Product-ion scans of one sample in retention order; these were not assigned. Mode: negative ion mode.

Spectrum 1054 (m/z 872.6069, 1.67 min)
Faint (up to 15%) at m/z 141.0119	141.0219	777.5281	798.6353	850.5096.
Moderate (15 to 50%) at m/z 129.0560	776.5215	790.5511	798.5757	798.6074.
Intense (over 50%) at m/z 115.0381	776.5450	872.6118.

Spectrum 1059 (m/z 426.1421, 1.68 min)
Faint (up to 15%) at m/z 390.9901	391.0123.
Moderate (15 to 50%) at m/z 134.0454	353.0488.
Intense (over 50%) at m/z 129.0529.

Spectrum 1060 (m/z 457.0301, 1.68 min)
Faint (up to 15%) at m/z 129.0497	354.0501.
Moderate (15 to 50%) at m/z 353.0462.
Intense (over 50%) at m/z 375.0276.

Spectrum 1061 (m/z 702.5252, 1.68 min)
Faint (up to 15%) at m/z 255.2287	267.2327	282.2515	353.0409	700.3224.
Moderate (15 to 50%) at m/z 253.2212	375.0221	376.0351.
Intense (over 50%) at m/z 702.5292.

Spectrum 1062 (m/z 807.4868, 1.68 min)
Moderate (15 to 50%) at m/z 61.9866	253.2011	267.2350	269.2441	281.2467	282.2538	283.2391	353.0515	427.4268	635.4031	703.5538	725.4996	725.5261	733.5074	733.5455	747.5288	749.5087	757.5315	757.5740	757.6011	758.5567	789.5089.
Intense (over 50%) at m/z 702.5367	702.5628	733.5683	789.4892.

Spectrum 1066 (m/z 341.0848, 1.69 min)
Faint (up to 15%) at m/z 59.0162	71.0485	72.0064	95.9330	115.0397	115.0487	122.9571	129.0545	139.9760	141.0670	150.0354	211.0349	217.1161	224.0844	239.0089	239.0306	243.1300	269.2510	299.0205	307.0852.
Moderate (15 to 50%) at m/z 96.9445	146.0825.
Intense (over 50%) at m/z 341.0862.

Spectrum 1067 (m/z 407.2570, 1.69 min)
Faint (up to 15%) at m/z 59.0151	115.0412	129.0513	137.0013	240.2421	341.0836	375.2154	375.2317.
Moderate (15 to 50%) at m/z 78.9594.
Intense (over 50%) at m/z 110.9857	167.0096	239.2370	407.2513.

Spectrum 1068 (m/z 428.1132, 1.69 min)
Faint (up to 15%) at m/z 78.9606	110.9843	114.0366	130.0557	131.0639	149.0542	169.1007	172.9911	245.0333	292.2966	351.9461	353.0382	353.0620	354.0687	375.2371	391.0207	391.9882	407.1492	407.2116	408.2614.
Moderate (15 to 50%) at m/z 129.0513	167.0150	239.2327	354.0449	390.9929	391.0040	392.0077	393.0071	407.2711.
Intense (over 50%) at m/z 61.9888	407.2541.

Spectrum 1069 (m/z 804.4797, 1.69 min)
Faint (up to 15%) at m/z 61.9855	115.0382	255.2331	267.2213	281.2373	327.2370	329.2456	353.0409	354.0369	407.2399	659.4496	660.5181	722.5090	722.5316	729.5436	731.5261	744.5123	744.5353	746.5073	747.5173	752.5392	752.5701.
Moderate (15 to 50%) at m/z 804.4877.
Intense (over 50%) at m/z 730.5610.

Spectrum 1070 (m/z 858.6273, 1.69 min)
Faint (up to 15%) at m/z 87.0044	129.0497	283.2391	327.2320	328.2240	392.2164	716.5161	720.4935	722.5014	728.5268	754.5604	784.5342	804.4359	805.5601.
Moderate (15 to 50%) at m/z 115.0397	255.2309	281.2491	353.0488	728.5609	730.5041	744.5544	784.5933	804.4518	804.4877	804.5355	804.5554	804.6112	858.6226.
Intense (over 50%) at m/z 730.5383	730.5648.

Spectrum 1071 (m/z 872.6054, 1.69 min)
Faint (up to 15%) at m/z 168.0735	327.2421	699.5009	720.4746	730.5421	742.5620	784.5618	784.6089	804.4398	844.5377	858.4620	858.6061	858.6597	859.4875	859.5122.
Moderate (15 to 50%) at m/z 129.0545	141.0153	742.5046	770.5700	790.5279	798.5722	798.6238	858.5526	858.5897	859.5534.
Intense (over 50%) at m/z 115.0412	858.5156	872.6082.

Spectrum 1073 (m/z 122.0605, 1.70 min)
Faint (up to 15%) at m/z 40.0204	41.0060	45.9954	63.9702	66.0365	92.0331	122.0610.
Moderate (15 to 50%) at m/z 92.0236	93.0279.
Intense (over 50%) at m/z 61.9887.

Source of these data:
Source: Homo sapiens
MS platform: ABI Sciex 6600 TripleTOF
Study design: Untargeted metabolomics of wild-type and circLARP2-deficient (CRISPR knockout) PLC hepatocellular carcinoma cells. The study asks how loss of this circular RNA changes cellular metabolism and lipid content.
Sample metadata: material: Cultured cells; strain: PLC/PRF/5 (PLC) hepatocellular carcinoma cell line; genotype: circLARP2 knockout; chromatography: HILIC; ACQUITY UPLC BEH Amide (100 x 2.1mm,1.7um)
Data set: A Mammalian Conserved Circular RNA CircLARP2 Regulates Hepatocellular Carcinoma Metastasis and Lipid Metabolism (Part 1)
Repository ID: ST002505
